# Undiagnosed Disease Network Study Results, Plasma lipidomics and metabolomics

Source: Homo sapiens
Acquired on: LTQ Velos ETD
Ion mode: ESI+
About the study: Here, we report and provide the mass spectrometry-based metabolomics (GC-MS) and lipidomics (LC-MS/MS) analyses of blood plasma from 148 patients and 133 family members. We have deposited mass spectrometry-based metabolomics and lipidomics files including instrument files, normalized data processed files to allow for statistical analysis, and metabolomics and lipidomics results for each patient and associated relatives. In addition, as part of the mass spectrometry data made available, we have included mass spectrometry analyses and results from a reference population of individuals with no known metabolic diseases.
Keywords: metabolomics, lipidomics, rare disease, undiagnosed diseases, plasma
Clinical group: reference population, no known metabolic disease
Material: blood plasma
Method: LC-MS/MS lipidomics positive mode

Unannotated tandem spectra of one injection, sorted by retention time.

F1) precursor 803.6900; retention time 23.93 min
**low [0-10%]** 785.8219
**mid [10-50%]** 185.0631 784.7914
**high [50-100%]** 184.0754

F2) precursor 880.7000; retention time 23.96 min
**low [0-10%]** 820.6868
**mid [10-50%]** 185.0477
**high [50-100%]** 184.0282

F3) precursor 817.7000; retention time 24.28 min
**low [0-10%]** 799.1326
**mid [10-50%]** 185.0681 186.0599 799.8989
**high [50-100%]** 184.0816

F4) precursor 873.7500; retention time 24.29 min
**mid [10-50%]** 599.6233 600.6255 616.6994 635.4814 690.0475 690.8851 743.6766 813.7238 814.6161 815.6940 837.8840 838.8852 856.6450
**high [50-100%]** 855.6617

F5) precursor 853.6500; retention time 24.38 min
**mid [10-50%]** 162.9554 184.0731 670.5883 853.6543
**high [50-100%]** 794.5806

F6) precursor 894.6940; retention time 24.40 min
**low [0-10%]** 711.7265 833.6815 836.6000 876.8504
**mid [10-50%]** 184.0755 710.7197 835.7142
**high [50-100%]** 834.7428

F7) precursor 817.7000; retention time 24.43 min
**mid [10-50%]** 185.0685 186.1145 799.8848
**high [50-100%]** 184.0883

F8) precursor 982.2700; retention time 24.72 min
**mid [10-50%]** 282.0702 283.0273 298.9897 341.0178 355.0702 356.2029 357.1302 504.1995
**high [50-100%]** 281.0421 429.1460 430.1285 431.0969 503.2209 505.1487

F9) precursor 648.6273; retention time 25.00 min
**low [0-10%]** 264.3140 384.4163
**mid [10-50%]** 618.7024
**high [50-100%]** 630.7195

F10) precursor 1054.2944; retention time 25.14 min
**mid [10-50%]** 239.0943 282.0507 285.0091 341.0174 342.0168 356.0697 359.0276 415.0367
**high [50-100%]** 149.0446 221.0839 225.0425 281.0500 299.0610 355.0692

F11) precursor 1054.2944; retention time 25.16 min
**mid [10-50%]** 207.0314 225.0425 239.0940 285.0088 359.0277 400.9842 415.0355 429.0877
**high [50-100%]** 149.0446 221.0840 281.0504 299.0611 341.0170 355.0693

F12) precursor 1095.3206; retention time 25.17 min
**mid [10-50%]** 430.2962 786.6236 814.6161 995.9412 1034.8643 1035.9043 1036.9789 1037.8716 1075.9845
**high [50-100%]** 785.6727 787.6209 813.6816 1076.9403 1078.0269

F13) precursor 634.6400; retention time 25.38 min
**low [0-10%]** 284.2842 368.3881 634.6408
**mid [10-50%]** 252.2685 253.2717 266.2739 282.2787 283.2821 616.6355
**high [50-100%]** 264.2682 265.2714

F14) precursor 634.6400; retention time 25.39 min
**low [0-10%]** 282.3213 283.2997 603.7539 615.1060
**mid [10-50%]** 265.3141 266.2868 604.7139
**high [50-100%]** 615.7949 616.7435

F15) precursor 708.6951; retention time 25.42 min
**low [0-10%]** 339.3527 449.3560 452.4424 578.4745 649.6575 652.6325 662.5660
**mid [10-50%]** 632.8210 648.5552 673.7207 691.6608
**high [50-100%]** 650.7133 663.5432 690.6334

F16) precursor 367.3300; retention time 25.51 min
**mid [10-50%]** 161.1460 187.1858 199.2016 201.1957 213.1602 227.1634 247.2703
**high [50-100%]** 133.1208 145.1255 147.1353 159.1306 219.2034 241.2130 255.2486

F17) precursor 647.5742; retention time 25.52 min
**mid [10-50%]** 278.3365 319.2937 341.3298 367.3501 369.3851 371.3236 385.3233 439.3825 453.4255 535.4703 628.7483
**high [50-100%]** 279.2500 359.3150 629.6913

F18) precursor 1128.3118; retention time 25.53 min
**mid [10-50%]** 239.0945 285.0092 342.0176 356.0701 360.0282 415.0359
**high [50-100%]** 149.0447 221.0842 225.0426 281.0505 299.0612 341.0174 355.0695 359.0278

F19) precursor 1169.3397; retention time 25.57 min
**mid [10-50%]** 498.4697 525.2588 735.6885 777.6720 898.7687 1010.2595 1020.4273 1041.4478 1111.7705 1112.8098 1138.7595
**high [50-100%]** 1109.9296 1152.1691 1153.0801

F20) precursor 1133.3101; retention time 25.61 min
**mid [10-50%]** 223.0800 239.0941 281.0507 282.0509 283.0476 299.0629 343.0161 355.0684 356.0704 361.0262
**high [50-100%]** 149.0444 221.0840 225.0423 357.0659

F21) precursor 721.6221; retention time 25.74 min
**mid [10-50%]** 121.1006 195.1557 247.9566 247.9686 251.1132 269.7472 283.2633 309.2982 482.7373 587.1898 605.3885 690.5845
**high [50-100%]** 184.0728 308.2940

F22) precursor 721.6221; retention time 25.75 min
**low [0-10%]** 397.3463 454.5417 465.4528 591.3940 595.3726 597.6203 633.4376 663.5388 685.7426 702.6904 704.5896
**mid [10-50%]** 661.4168 703.7086
**high [50-100%]** 721.6149

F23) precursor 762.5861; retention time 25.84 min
**low [0-10%]** 465.4275 489.4242 744.8983 745.7266
**mid [10-50%]** 367.3511 385.3806 575.5568 603.5573
**high [50-100%]** 369.3537

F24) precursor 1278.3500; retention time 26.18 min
**mid [10-50%]** 281.0620 282.0889 324.9857 341.1004 356.1370 357.1009 430.1070 431.1601 503.1456 504.1851 505.1327 1261.3850
**high [50-100%]** 355.0804 429.1085

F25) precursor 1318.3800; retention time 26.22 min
**mid [10-50%]** 842.3636 949.6178 1070.2400 1232.7057 1267.4298 1289.0930 1301.2952
**high [50-100%]** 992.4854 1039.9598 1253.3695 1259.2076 1268.1890 1274.2736 1282.2808

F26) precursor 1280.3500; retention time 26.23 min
**mid [10-50%]** 281.1042 282.0950 356.1046 358.0591 430.1188 432.1823 503.1079 504.0875 1263.3878
**high [50-100%]** 355.0773 357.1191 429.1165 431.1174 505.0969

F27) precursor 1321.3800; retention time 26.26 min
**mid [10-50%]** 1001.1300 1165.1738 1173.5522 1178.9049 1191.7098 1216.9727 1236.0293 1237.0081 1247.3197 1261.2806 1292.2670 1301.8729
**high [50-100%]** 1302.8809 1304.0955

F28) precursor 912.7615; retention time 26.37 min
**mid [10-50%]** 601.5195
**high [50-100%]** 184.0729

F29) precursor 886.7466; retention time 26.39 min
**low [0-10%]** 613.5631 851.8988
**mid [10-50%]** 869.2477
**high [50-100%]** 575.6148 869.9008

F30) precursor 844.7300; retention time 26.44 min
**low [0-10%]** 545.5360 600.6879 601.5844 602.6241 603.6237 809.8284
**mid [10-50%]** 546.5839 547.5599 548.5676 549.5662 598.6140 599.5822 826.9266
**high [50-100%]** 827.8434

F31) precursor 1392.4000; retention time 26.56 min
**mid [10-50%]** 853.1279 898.2194 1177.5349 1212.1652 1246.2273 1356.3789
**high [50-100%]** 1001.9407 1066.0571 1307.4142 1320.5615 1327.7933 1332.2495 1374.5291 1375.3475

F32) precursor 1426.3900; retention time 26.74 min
**low [0-10%]** 415.1027 1391.9991
**mid [10-50%]** 325.0651 341.0273 342.0803 356.1389 357.1289 430.1266 431.2034 503.1300 504.2056 505.1238
**high [50-100%]** 355.0945 429.0923

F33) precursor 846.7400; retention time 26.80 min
**low [0-10%]** 575.6866 599.6483 811.8966
**mid [10-50%]** 547.6125 548.6017 549.6035 600.6433 601.6481 828.9185
**high [50-100%]** 829.9122

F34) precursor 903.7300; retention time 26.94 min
**low [0-10%]** 95.0852 263.2368 303.2293 598.4909 602.5207 620.4736 624.5023
**mid [10-50%]** 599.5029 600.5070 601.5110 621.4844 622.4886 623.4926
**high [50-100%]** 903.7317

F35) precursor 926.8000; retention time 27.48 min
**low [0-10%]** 600.6140 891.0468 891.9065
**mid [10-50%]** 601.6160 602.6082 603.6132 625.6686 626.6238 627.6346 628.6498 629.6651
**high [50-100%]** 908.9218 909.9091

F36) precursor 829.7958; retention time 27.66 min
**low [0-10%]** 812.8936 813.8817
**mid [10-50%]** 523.6327 524.5385
**high [50-100%]** 570.7375 571.4880

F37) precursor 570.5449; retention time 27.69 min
**low [0-10%]** 123.1255 135.1109 137.1574 149.1345 207.2278
**mid [10-50%]** 225.2577 254.3134 299.2838 328.3665 496.5933
**high [50-100%]** 272.3316

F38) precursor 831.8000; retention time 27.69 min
**low [0-10%]** 575.5609 603.6220
**mid [10-50%]** 523.5156 524.5339 525.5342 570.6973 814.8717
**high [50-100%]** 571.6678 572.6155

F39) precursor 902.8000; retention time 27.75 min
**low [0-10%]** 866.9424 867.9377
**mid [10-50%]** 601.8444 604.5929 605.5911 885.9012
**high [50-100%]** 602.7167 603.6062 884.9733

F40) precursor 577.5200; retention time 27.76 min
**low [0-10%]** 137.1781 502.5363
**mid [10-50%]** 149.1775 247.2974 263.2539 264.2891 313.3079 314.3109 319.2971 320.3123 321.3228 503.5475
**high [50-100%]** 239.2647 265.2993

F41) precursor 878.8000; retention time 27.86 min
**low [0-10%]** 263.2366 265.2498 434.7766 443.3308 559.8076 755.0595 854.8723
**mid [10-50%]** 95.0846
**high [50-100%]** 575.5024 577.5171 597.4832 599.4999 601.5179 623.4999

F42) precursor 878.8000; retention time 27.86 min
**low [0-10%]** 575.5658 581.5878
**mid [10-50%]** 577.5633 578.5836 579.5641 580.6469 601.6240 603.6052 604.5784 605.5629 861.8768
**high [50-100%]** 597.5407 599.5856 623.6574

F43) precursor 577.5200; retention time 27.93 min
**low [0-10%]** 135.1234 137.1033 240.2955 245.2917
**mid [10-50%]** 149.1200 247.2651 263.2786 313.3484 314.3654 319.3095 320.2964 321.3087
**high [50-100%]** 239.2605 265.2763

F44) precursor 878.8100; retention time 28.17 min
**mid [10-50%]** 603.9333 605.5633 860.9347 861.9152
**high [50-100%]** 578.0712 578.7444 579.4966 604.7200

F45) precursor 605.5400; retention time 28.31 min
**mid [10-50%]** 135.1714 247.3040 248.2820 267.3082 319.2807 320.3135 321.3378 322.3483 339.3503 340.3822 341.3618 530.6085
**high [50-100%]** 265.3069 266.3035

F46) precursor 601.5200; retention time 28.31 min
**mid [10-50%]** 135.1025 163.1574 245.2209 247.2227 321.3279 337.3618 339.2891 509.4872 527.5256 583.4982
**high [50-100%]** 263.2402 265.2592 319.2689 545.5076

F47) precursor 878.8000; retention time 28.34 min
**low [0-10%]** 575.6738 860.9698
**mid [10-50%]** 576.6450 580.6190 581.6655 603.6639 861.9727
**high [50-100%]** 577.6385 578.6678 579.6426 604.6614 605.6484

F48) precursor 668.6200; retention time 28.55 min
**low [0-10%]** 101.8834 127.8316 140.0703 152.8945 353.2650 418.4930 439.6992 453.2530 507.8759 586.8681
**mid [10-50%]** 650.6391
**high [50-100%]** 283.2622 311.2941 668.6177

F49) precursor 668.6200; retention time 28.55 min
**low [0-10%]** 581.6831 610.4191 659.8124
**mid [10-50%]** 283.2930 369.3731 651.5712
**high [50-100%]** 311.3520 370.3864 371.4429 650.6693

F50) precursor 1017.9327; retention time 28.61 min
**low [0-10%]** 493.5042 565.5487 729.7318 737.7886
**mid [10-50%]** 647.6706
**high [50-100%]** 369.3654 649.6492

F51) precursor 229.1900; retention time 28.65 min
**mid [10-50%]** 81.0770 95.1222 107.1460 119.1115 121.0959 145.1040 149.1502 187.1783
**high [50-100%]** 133.0930 135.1191 147.1292 159.1410 173.1325 201.1762

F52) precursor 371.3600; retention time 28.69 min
**mid [10-50%]** 135.1629 161.1339 162.1752 190.2165 204.2359 230.2541 245.2302 274.3109
**high [50-100%]** 243.2356 244.2548 258.2586 259.3055 260.3190 288.3242

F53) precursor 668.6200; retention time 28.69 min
**low [0-10%]** 651.6838
**mid [10-50%]** 283.2365 311.3809 369.3026 650.6709
**high [50-100%]** 370.3322 371.3491

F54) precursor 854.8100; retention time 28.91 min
**low [0-10%]** 95.0850 162.9033 239.2370 245.7478 539.6278 609.5845 777.5460 811.5902
**mid [10-50%]** 551.4998 553.5096 579.5305
**high [50-100%]** 552.5063 580.5363 581.5402

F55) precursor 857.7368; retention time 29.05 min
**low [0-10%]** 573.5553 579.5825
**mid [10-50%]** 443.4448 593.5236 601.6191
**high [50-100%]** 441.4338 591.5287

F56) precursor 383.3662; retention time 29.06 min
**mid [10-50%]** 147.0829 161.1434 175.1400 189.1526 203.2233 243.2481 253.1934 257.2245 273.2557 295.2587 323.2093 325.2473 327.1415
**high [50-100%]** 365.2826

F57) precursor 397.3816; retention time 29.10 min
**mid [10-50%]** 147.1730 149.1901 175.1978 215.2089 287.2773 299.2713 301.2889
**high [50-100%]** 161.1930 189.2164 203.1901 243.2555 257.2758 261.2632 315.3265

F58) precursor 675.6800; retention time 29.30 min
**low [0-10%]** 370.4136
**mid [10-50%]** 307.2427
**high [50-100%]** 305.2575 306.2599

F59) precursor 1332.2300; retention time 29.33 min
**mid [10-50%]** 551.3093 560.4984 743.0725 809.7803 867.8438 971.0895 1269.4612 1273.6305 1275.6133 1285.9999
**high [50-100%]** 681.7721 921.8386 1103.6232 1295.7263

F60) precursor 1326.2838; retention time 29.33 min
**mid [10-50%]** 552.5395 655.9727 673.6245 1196.7550 1235.2360 1267.4302 1268.5417 1279.1273 1280.2351 1282.9589
**high [50-100%]** 1015.3002 1137.2543 1286.1238 1297.0940

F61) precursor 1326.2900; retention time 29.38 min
**low [0-10%]** 575.5927 628.5946 1285.0413 1286.8445 1313.2985
**mid [10-50%]** 673.7794 674.7232 675.7123 1264.3872 1282.8967 1287.7191 1307.3708 1309.2061
**high [50-100%]** 1326.2848

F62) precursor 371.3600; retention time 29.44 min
**mid [10-50%]** 149.1729 161.1512 162.1634 203.2323 216.2393 234.2566 243.2140 245.2624 259.2841
**high [50-100%]** 244.2642 258.2590 260.2515 274.3214 288.3148

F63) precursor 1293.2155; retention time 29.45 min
**mid [10-50%]** 1040.9449 1042.8567 1120.3519 1160.3870 1236.0122 1250.9872 1259.7019 1279.8079 1285.1427
**high [50-100%]** 1039.8669 1041.9484 1234.2448 1263.7163 1275.9319

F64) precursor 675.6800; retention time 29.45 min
**low [0-10%]** 135.1163 147.1167 369.3504 371.3582
**mid [10-50%]** 307.2509 370.3542
**high [50-100%]** 305.2444 306.2477

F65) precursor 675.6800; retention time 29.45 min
**low [0-10%]** 370.4560
**mid [10-50%]** 307.2520
**high [50-100%]** 305.2342 306.2516

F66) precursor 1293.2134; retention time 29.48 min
**mid [10-50%]** 1059.9545 1098.1902 1135.5392 1205.7802 1219.4154 1234.2235 1237.1392 1248.4117 1249.6865 1254.9011 1257.6127 1274.4792
**high [50-100%]** 1233.3475 1275.4009

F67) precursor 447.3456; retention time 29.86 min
**low [0-10%]** 149.0252 429.4708
**mid [10-50%]** 85.1071 99.0762 307.1594 308.1925 388.1849 430.3636 431.2418
**high [50-100%]** 141.1052 142.1036 289.1990 290.1590 447.3513

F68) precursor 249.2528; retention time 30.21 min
**mid [10-50%]** 118.1170 231.1574
**high [50-100%]** 132.1310

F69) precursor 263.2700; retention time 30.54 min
**low [0-10%]** 104.9920
**high [50-100%]** 132.1381

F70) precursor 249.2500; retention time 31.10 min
**mid [10-50%]** 118.1270 231.1766
**high [50-100%]** 132.1380

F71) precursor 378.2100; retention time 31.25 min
**mid [10-50%]** 123.0815 180.1036 241.0737 318.2074 330.8161
**high [50-100%]** 97.0644 99.0434 115.0754 131.0693 141.0900 142.0994 319.1640 360.1880 360.2608

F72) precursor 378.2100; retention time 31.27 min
**mid [10-50%]** 97.1063 99.0337 101.0843 113.1302 123.1006 195.2224 319.1913 320.1722 342.2268 343.2339 359.3554
**high [50-100%]** 318.1834 360.2974 361.2089

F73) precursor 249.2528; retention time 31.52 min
**mid [10-50%]** 118.1145 231.1839
**high [50-100%]** 132.1194

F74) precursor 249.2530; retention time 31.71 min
**mid [10-50%]** 118.1367 231.1610
**high [50-100%]** 132.1498

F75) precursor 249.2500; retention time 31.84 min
**mid [10-50%]** 118.1494 231.1665
**high [50-100%]** 132.1491

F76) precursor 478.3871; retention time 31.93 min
**low [0-10%]** 415.2173 416.9006 469.3556
**mid [10-50%]** 391.3142 393.1196 418.1857 419.2471 420.1760 421.0771 443.1483 459.5085
**high [50-100%]** 460.3563 461.2458 478.3806

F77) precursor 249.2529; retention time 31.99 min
**mid [10-50%]** 118.1348 231.1542
**high [50-100%]** 132.1307

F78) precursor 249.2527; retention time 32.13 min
**mid [10-50%]** 118.1418 231.1198
**high [50-100%]** 132.1146

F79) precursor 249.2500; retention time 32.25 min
**mid [10-50%]** 118.1427 231.1258
**high [50-100%]** 132.1658

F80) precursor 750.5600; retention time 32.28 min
**mid [10-50%]** 108.8876 109.1004 119.0457 290.2491 324.9198 386.7350 430.1026 465.6948 506.6145
**high [50-100%]** 283.2616 689.5336 732.7554 750.5654

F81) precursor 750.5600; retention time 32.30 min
**mid [10-50%]** 620.5734 662.5688 665.4130 676.3939 689.8110 691.6031 692.5005 706.1248 714.3353 715.3967 733.7193
**high [50-100%]** 690.6952 732.1613 732.8021

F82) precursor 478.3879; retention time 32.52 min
**low [0-10%]** 377.2434 391.2079 417.2714 442.4098
**mid [10-50%]** 393.2488 418.2237 419.2399 420.3725 421.2866 443.3396 459.4034
**high [50-100%]** 460.3838 461.3625 478.3833

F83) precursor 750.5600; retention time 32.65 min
**mid [10-50%]** 102.1270 307.3125 465.2737 479.4087 560.3242 622.9145
**high [50-100%]** 283.2642 689.5241 732.7649

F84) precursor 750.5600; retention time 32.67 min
**mid [10-50%]** 493.5119 620.5129 662.6517 664.9974 665.6115 676.6511 689.5362 692.5515 714.4343 715.5757 732.1000 733.6064
**high [50-100%]** 690.5576 732.7374

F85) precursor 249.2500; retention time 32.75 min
**mid [10-50%]** 118.1459 231.1549
**high [50-100%]** 132.1566

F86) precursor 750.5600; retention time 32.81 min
**mid [10-50%]** 101.9141 127.8928 159.8555 274.2602 286.1235 303.3064 327.8259 384.2480 439.8380 588.1051 690.5317 732.7624
**high [50-100%]** 283.2629 750.5703

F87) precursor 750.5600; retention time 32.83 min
**mid [10-50%]** 479.4765 576.5011 620.4061 665.4846 676.7469 689.8919 690.7605 691.8643 692.4913 714.2876 715.5594 731.8401 733.7316
**high [50-100%]** 732.7492

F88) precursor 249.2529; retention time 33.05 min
**mid [10-50%]** 118.1063 231.1612
**high [50-100%]** 132.0988

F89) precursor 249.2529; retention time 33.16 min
**mid [10-50%]** 118.1121 231.1574
**high [50-100%]** 132.1253

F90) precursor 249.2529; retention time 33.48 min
**mid [10-50%]** 118.1526 231.1421
**high [50-100%]** 132.1027

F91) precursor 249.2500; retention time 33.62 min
**mid [10-50%]** 118.1237 231.1787
**high [50-100%]** 132.1200
